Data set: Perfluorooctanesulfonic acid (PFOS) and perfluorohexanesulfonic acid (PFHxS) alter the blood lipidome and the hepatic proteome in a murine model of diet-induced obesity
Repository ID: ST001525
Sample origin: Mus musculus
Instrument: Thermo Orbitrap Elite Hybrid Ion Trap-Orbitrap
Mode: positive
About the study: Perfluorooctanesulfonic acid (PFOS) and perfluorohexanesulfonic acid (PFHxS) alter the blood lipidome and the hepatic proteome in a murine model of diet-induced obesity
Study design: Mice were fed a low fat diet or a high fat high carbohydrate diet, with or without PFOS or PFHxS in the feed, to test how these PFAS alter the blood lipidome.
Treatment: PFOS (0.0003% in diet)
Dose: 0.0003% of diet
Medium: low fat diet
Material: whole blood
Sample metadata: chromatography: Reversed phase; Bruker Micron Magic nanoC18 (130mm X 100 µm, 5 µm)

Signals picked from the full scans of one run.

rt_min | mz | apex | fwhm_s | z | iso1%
50.27 | 507.101 | 2.2e5 | 104 | 1 | 24
50.27 | 631.113 | 9.7e4 | 60 | 1 | 57
50.34 | 741.195 | 5.3e6 | 48 | 1 | 75
50.34 | 725.164 | 9.4e5 | 44 | 1 | 56
50.34 | 786.181 | 2.6e5 | 48 | - | -
50.34 | 746.190 | 1.3e5 | 44 | 1 | 30
50.34 | 1007.239 | 1.0e5 | 68 | - | -
50.41 | 653.124 | 1.0e5 | 120 | 1 | 54
50.47 | 727.483 | 4.8e4 | 52 | 2 | 89
50.47 | 793.521 | 4.6e4 | 76 | 2 | 89
50.54 | 610.185 | 2.2e7 | 68 | 1 | 59
50.54 | 781.187 | 9.9e6 | 48 | 1 | 72
50.54 | 744.193 | 1.2e6 | 44 | 1 | 34
50.54 | 855.205 | 2.8e5 | 60 | 1 | 78
50.54 | 1147.324 | 1.6e5 | 44 | 1 | 76
50.54 | 1073.306 | 8.7e4 | 32 | 1 | 81
50.54 | 787.181 | 7.5e4 | 48 | - | -
50.54 | 771.509 | 6.6e4 | 48 | 2 | 75
50.54 | 624.199 | 6.2e4 | 52 | 1 | 51
50.54 | 1220.343 | 5.0e4 | 36 | 1 | 109
50.54 | 1008.239 | 4.7e4 | 60 | 1 | 48
50.54 | 707.168 | 4.7e4 | 60 | - | -
50.60 | 776.233 | 5.0e6 | 32 | 1 | 74
50.60 | 924.268 | 3.7e5 | 36 | 1 | 78
50.60 | 999.287 | 3.0e5 | 36 | 1 | 74
50.60 | 998.287 | 3.0e5 | 40 | - | -
50.60 | 850.249 | 1.6e5 | 24 | 1 | 68
50.60 | 832.239 | 1.4e5 | 44 | 1 | 74
50.60 | 1146.324 | 1.3e5 | 44 | - | -
50.60 | 601.179 | 1.1e5 | 76 | 1 | 44
50.60 | 797.160 | 8.2e4 | 32 | 1 | 53
50.60 | 639.628 | 8.1e4 | 112 | 1 | 43
50.60 | 1072.305 | 7.6e4 | 48 | - | -
50.60 | 803.168 | 6.4e4 | 24 | 1 | 73
50.60 | 749.496 | 6.2e4 | 52 | 2 | 83
50.60 | 1054.294 | 4.9e4 | 44 | 1 | 84
50.67 | 462.147 | 2.6e5 | 97 | 1 | 26
50.81 | 352.340 | 7.0e5 | 75 | - | -
51.29 | 760.585 | 9.8e5 | 66 | 1 | 41
51.29 | 520.340 | 3.1e5 | 46 | 1 | 23
51.29 | 758.569 | 2.8e5 | 66 | 1 | 38
51.29 | 788.615 | 1.6e5 | 70 | 1 | 44
51.29 | 786.599 | 1.6e5 | 70 | 1 | 50
51.29 | 782.567 | 1.5e5 | 62 | 1 | 40
51.29 | 734.569 | 1.4e5 | 74 | 1 | 44
51.29 | 568.340 | 1.2e5 | 37 | 1 | 25
51.29 | 810.599 | 1.2e5 | 70 | 1 | 51
51.29 | 806.567 | 5.8e4 | 70 | 1 | 47
51.57 | 353.343 | 1.4e5 | 34 | - | -
51.93 | 369.352 | 1.1e5 | 92 | - | -
51.93 | 395.102 | 8.6e4 | 64 | 1 | 10
52.04 | 526.329 | 4.8e4 | 34 | 1 | 24
52.11 | 568.339 | 8.6e4 | 23 | - | -
52.56 | 451.164 | 3.0e5 | 38 | 1 | 19
52.56 | 473.146 | 1.4e5 | 41 | 1 | 16
52.63 | 494.324 | 6.7e4 | 32 | 1 | 18
52.84 | 544.340 | 3.2e5 | 39 | 1 | 29
53.10 | 778.231 | 2.8e5 | 93 | 1 | 44
53.10 | 546.355 | 5.0e4 | 55 | 1 | 30
53.16 | 777.233 | 3.5e5 | 102 | - | -
